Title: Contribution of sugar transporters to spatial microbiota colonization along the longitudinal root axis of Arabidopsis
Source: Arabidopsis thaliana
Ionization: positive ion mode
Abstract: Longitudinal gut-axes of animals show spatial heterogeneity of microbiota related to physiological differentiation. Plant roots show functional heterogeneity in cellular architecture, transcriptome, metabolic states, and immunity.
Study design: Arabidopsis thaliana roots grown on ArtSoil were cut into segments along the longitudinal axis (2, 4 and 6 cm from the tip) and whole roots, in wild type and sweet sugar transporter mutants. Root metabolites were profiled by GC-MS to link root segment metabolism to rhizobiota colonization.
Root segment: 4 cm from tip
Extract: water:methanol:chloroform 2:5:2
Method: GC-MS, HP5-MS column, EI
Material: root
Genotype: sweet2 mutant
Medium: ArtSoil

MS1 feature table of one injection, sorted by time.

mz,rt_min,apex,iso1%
101.0,6.92,2.7e3,-
65.0,6.92,2.4e3,-
115.0,6.95,2.6e3,-
113.1,6.96,6.2e3,-
251.1,6.96,1.1e4,-
182.1,6.96,2.2e3,-
171.0,6.96,7.6e3,16
99.0,6.97,2.2e3,-
210.0,6.97,6.7e3,-
120.0,6.97,2.4e3,-
252.0,6.97,2.3e3,-
71.1,6.97,2.2e3,-
161.0,6.97,2.1e3,-
142.1,6.97,1.7e4,-
211.1,6.97,1.7e4,-
68.0,6.97,6.8e3,-
212.1,6.97,5.9e3,20
143.0,6.97,4.6e3,-
114.0,6.97,3.2e3,-
195.0,6.97,2.2e3,-
156.0,6.98,4.6e3,21
109.0,6.98,3.9e3,-
220.1,6.98,3.7e3,-
102.0,6.98,3.0e3,-
66.0,6.99,8.8e3,-
133.0,6.99,7.0e3,-
219.0,6.99,6.7e3,-
190.1,6.99,1.1e4,-
175.0,6.99,4.2e3,-
145.1,6.99,3.5e3,-
191.0,6.99,3.3e3,-
173.0,7.00,3.5e3,19
204.0,7.00,2.4e3,-
95.0,7.01,2.4e3,-
125.0,7.02,6.2e3,-
169.0,7.02,4.9e3,-
225.0,7.02,1.6e4,-
110.0,7.02,1.4e4,-
221.0,7.02,9.4e3,24
205.0,7.02,8.0e3,22
332.0,7.02,3.6e3,27
162.0,7.03,5.2e3,18
103.0,7.03,5.1e3,-
240.0,7.03,2.3e3,21
227.0,7.04,2.8e3,-
167.1,7.06,1.9e4,18
150.0,7.06,6.1e3,-
158.1,7.07,5.1e3,-
145.1,7.11,7.3e3,-
118.0,7.11,1.7e4,-
175.0,7.11,1.4e4,-
61.0,7.11,1.4e4,8
144.0,7.11,1.2e4,-
71.0,7.11,1.2e4,-
158.0,7.11,9.1e3,-
188.0,7.11,8.9e3,-
176.0,7.11,8.8e3,-
164.0,7.11,8.3e3,-
85.1,7.11,6.5e3,-
99.1,7.11,6.2e3,-
189.1,7.11,4.8e3,-
151.0,7.11,4.5e3,-
143.0,7.11,4.1e3,-
129.0,7.11,3.7e3,-
165.0,7.11,3.5e3,-
106.0,7.11,2.7e3,-
116.0,7.12,1.5e4,-
114.0,7.12,5.0e3,-
177.0,7.13,7.7e3,18
81.0,7.14,9.4e3,-
111.0,7.14,7.4e3,-
281.0,7.14,2.8e3,22
268.0,7.14,6.0e3,-
269.0,7.14,3.6e3,29
267.0,7.15,1.9e4,-
112.0,7.15,3.7e3,-
231.0,7.15,2.1e3,-
154.0,7.15,2.0e3,-
142.1,7.15,1.8e4,-
113.1,7.15,1.0e4,-
84.0,7.15,3.8e3,-
98.0,7.15,3.4e3,-
111.0,7.19,5.6e3,-
101.0,7.19,6.0e3,-
116.0,7.19,3.2e3,-
82.0,7.19,2.4e3,-
71.1,7.19,1.3e4,-
129.0,7.19,4.1e3,-
173.0,7.19,2.6e3,-
160.0,7.19,2.2e3,-
146.0,7.26,3.9e3,-
188.1,7.26,3.6e3,17
170.0,7.26,2.5e3,-
152.0,7.27,5.8e3,19
267.9,7.28,2.8e3,-
355.1,7.28,9.6e3,33
267.0,7.28,8.2e3,-
221.0,7.29,2.1e3,-
71.0,7.29,2.1e3,-
191.0,7.32,2.0e3,-
